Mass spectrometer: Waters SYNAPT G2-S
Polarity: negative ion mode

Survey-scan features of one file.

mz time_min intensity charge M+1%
315.216 7.16 8.0e2 - -
419.263 7.16 7.3e2 - -
404.209 7.16 5.5e2 - -
253.144 7.22 1.8e3 - -
501.304 7.22 1.8e3 - -
469.243 7.22 1.8e3 - -
355.248 7.22 1.3e3 - -
369.227 7.22 1.2e3 - -
351.217 7.22 9.6e2 - -
529.298 7.22 9.5e2 - -
401.198 7.22 9.3e2 - -
275.126 7.22 7.7e2 - -
229.035 7.22 7.3e2 - -
416.207 7.22 5.6e2 - -
549.231 7.22 4.4e2 - -
307.157 7.22 4.1e2 - -
428.208 7.22 3.5e2 - -
481.278 7.28 1.8e3 1 33
439.157 7.28 1.6e3 - -
503.321 7.28 1.6e3 - -
304.158 7.28 1.3e3 - -
357.190 7.28 1.3e3 - -
485.276 7.28 1.2e3 - -
393.191 7.28 1.1e3 - -
239.084 7.28 9.0e2 - -
515.322 7.28 8.2e2 - -
600.224 7.28 6.4e2 - -
505.336 7.28 6.2e2 - -
517.337 7.28 6.0e2 - -
353.199 7.36 1.7e3 - -
301.119 7.36 1.2e3 - -
427.214 7.36 9.1e2 - -
337.164 7.36 7.9e2 - -
579.238 7.36 7.2e2 - -
329.232 7.36 4.8e2 - -
433.280 7.42 1.4e3 - -
611.379 7.42 1.3e3 - -
483.294 7.42 9.5e2 1 41
327.163 7.42 8.6e2 - -
345.192 7.42 8.4e2 - -
328.159 7.42 5.0e2 - -
303.158 7.42 3.9e2 - -
430.225 7.42 3.4e2 - -
281.175 7.50 1.6e3 - -
459.259 7.50 1.5e3 - -
257.176 7.50 1.5e3 - -
383.207 7.50 1.3e3 - -
371.206 7.50 8.5e2 - -
549.192 7.50 7.9e2 - -
461.271 7.50 4.0e2 - -
242.943 7.50 2.6e2 - -
463.193 7.55 1.8e3 1 25
471.295 7.55 1.6e3 1 27
279.158 7.55 1.4e3 - -
291.157 7.55 9.1e2 - -
603.238 7.55 8.5e2 - -
523.288 7.55 6.4e2 - -
351.181 7.55 6.2e2 - -
347.206 7.55 6.0e2 - -
385.184 7.55 5.4e2 - -
381.190 7.55 5.3e2 - -
225.060 7.55 4.6e2 - -
377.230 7.55 4.6e2 - -
535.122 7.55 2.3e2 - -
441.173 7.63 1.8e3 - -
197.154 7.63 1.3e3 - -
459.295 7.63 9.5e2 1 31
295.191 7.63 7.4e2 - -
398.222 7.63 6.2e2 - -
449.215 7.63 4.7e2 - -
177.903 7.63 2.7e2 - -
195.913 7.63 2.7e2 - -
283.190 7.69 6.4e2 - -
192.928 7.69 6.2e2 - -
557.202 7.69 4.2e2 - -
263.104 7.69 2.2e2 - -
279.614 7.75 1.7e3 2 35
591.352 7.75 1.0e3 - -
379.211 7.75 6.0e2 - -
359.207 7.75 5.4e2 - -
361.224 7.75 4.2e2 - -
172.992 7.75 2.6e2 - -
289.120 7.83 1.7e3 - -
485.310 7.83 7.0e2 - -
473.309 7.83 5.8e2 - -
341.179 7.83 3.0e2 - -
248.080 7.83 1.8e2 - -
225.069 7.89 6.9e2 - -
100.925 7.89 4.0e2 - -
240.910 7.89 2.8e2 - -
385.222 7.97 4.4e2 - -
393.171 8.02 1.2e3 - -
289.619 8.02 7.9e2 - -
375.238 8.02 6.6e2 - -
288.115 8.02 2.1e2 - -
479.228 8.10 7.8e2 - -
294.830 8.10 4.7e2 - -
146.938 8.10 4.7e2 - -
361.165 8.10 3.1e2 - -
353.176 8.10 2.2e2 - -
